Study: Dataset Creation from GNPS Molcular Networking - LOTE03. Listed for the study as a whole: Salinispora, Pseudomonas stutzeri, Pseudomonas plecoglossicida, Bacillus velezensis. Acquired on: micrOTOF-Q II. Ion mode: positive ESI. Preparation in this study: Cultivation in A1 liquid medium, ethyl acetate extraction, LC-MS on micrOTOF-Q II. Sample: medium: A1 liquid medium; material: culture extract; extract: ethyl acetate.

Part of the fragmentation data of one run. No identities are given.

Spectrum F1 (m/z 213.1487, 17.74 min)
{"mz_values": [122.081,121.072,107.058,115.051,95.055,94.059,96.065,116.057,123.083], "intensity_values": [9999,8202,2871,1948,1618,930,892,683,442]}

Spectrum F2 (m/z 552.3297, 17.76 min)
{"mz_values": [415.278,126.054,416.281,138.053,96.039,397.279,98.054], "intensity_values": [9999,4377,2347,1629,1169,679,588]}

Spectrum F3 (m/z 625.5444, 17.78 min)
{"mz_values": [535.482,536.489,109.099,107.084,95.080,121.098,553.502,517.476,105.067,518.471,554.509,453.410,341.319,123.114,385.348,537.496,343.299,275.236,383.350,411.360,135.113,327.296], "intensity_values": [9999,5097,2280,2044,1913,1376,1288,1161,948,908,907,814,782,760,742,738,721,652,630,624,617,585]}

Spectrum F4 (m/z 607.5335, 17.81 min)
{"mz_values": [401.214,605.279,553.315,535.498,415.229,389.081,554.325,578.364,571.321,96.079,365.213,371.278,604.325,411.263,468.190,590.326,432.105,303.100,352.234,553.432,317.197,271.132], "intensity_values": [9999,7543,7363,6132,5829,5766,5644,5580,5336,5151,5151,5151,5151,4968,4907,4724,4602,4541,4541,4541,4294,4172]}

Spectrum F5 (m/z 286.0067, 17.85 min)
{"mz_values": [272.147,132.039,270.176,257.128,271.195,106.076,116.051,121.114,137.996,107.050,269.237,105.066,109.102,268.917,284.107,269.122,108.997,266.124,101.028,129.091,123.104,142.079], "intensity_values": [9999,4851,4702,4553,4553,4104,3806,3806,3730,3359,3283,3208,3208,3208,3208,2910,2761,2761,2612,2536,2462,2462]}

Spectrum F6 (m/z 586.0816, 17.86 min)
{"mz_values": [449.029,387.031,450.035,451.027,405.037,403.028,431.018,325.033,369.980,384.998,337.012,283.983,359.030,279.067,388.039,371.963,406.035,432.016,449.206,312.038,338.008,386.014], "intensity_values": [9999,2448,2417,2186,2181,2138,1865,1683,1516,1442,1002,846,846,793,756,734,686,680,670,643,611,568]}

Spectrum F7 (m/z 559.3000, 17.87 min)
{"mz_values": [559.298,540.282,524.287,541.292,542.303,557.320,278.089,279.098,525.286,522.293,331.106,361.227,107.097,277.077,387.256,389.226,262.077,523.270,346.146,328.219,373.292,301.207], "intensity_values": [9999,1557,1299,1291,1068,508,400,390,368,358,339,333,323,310,310,304,301,285,278,269,269,265]}

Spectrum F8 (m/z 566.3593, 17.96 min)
{"mz_values": [566.356,548.343,564.289,386.266,105.063,549.327,354.231,116.054,368.251,563.305,319.234,405.300,366.230,343.113,346.097,313.272,288.090,351.257,548.219,404.133,397.178,530.320], "intensity_values": [9999,1267,1113,1023,991,893,853,820,739,690,658,658,641,633,617,609,593,593,593,577,568,568]}

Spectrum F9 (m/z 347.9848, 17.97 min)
{"mz_values": [301.977,347.983,302.980,271.931,303.977,286.960,302.179,331.066,287.953,330.180,272.932], "intensity_values": [9999,3171,2053,1512,921,745,662,576,534,534,496]}

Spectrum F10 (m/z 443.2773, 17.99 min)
{"mz_values": [443.278,267.174,441.159,370.275,425.161,441.257,105.069,285.185,295.210,388.294,369.298,381.131,427.281,299.198,371.275,311.119,364.131,423.132,91.047,286.087,398.194,365.223], "intensity_values": [9999,3935,3203,2885,2678,2359,2127,1650,1650,1577,1528,1394,1333,1235,1235,1210,1198,1198,1149,1149,1149,1125]}

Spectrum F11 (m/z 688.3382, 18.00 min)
{"mz_values": [424.184,523.262,297.131,688.333,396.192,298.127,425.197,524.290,358.207,279.111,397.187,426.164,670.336,578.495,525.305,313.091,406.157,132.087,686.541,281.139,378.165,312.099], "intensity_values": [9999,8573,7543,7133,5546,2306,2041,1919,1843,1512,1379,1172,1125,1030,983,908,841,813,813,803,803,775]}

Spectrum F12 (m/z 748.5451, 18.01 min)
{"mz_values": [731.513,748.539,732.518,525.334,423.300,746.325,307.216,365.266,481.344,526.332,359.223,277.092,339.118,642.587,443.280,584.178,391.115,733.543,302.211,355.258,426.329,679.559], "intensity_values": [9999,7787,4787,3908,3076,2605,2496,2339,1774,1538,1476,1382,1382,1302,1272,1256,1224,1224,1193,1146,1099,1099]}
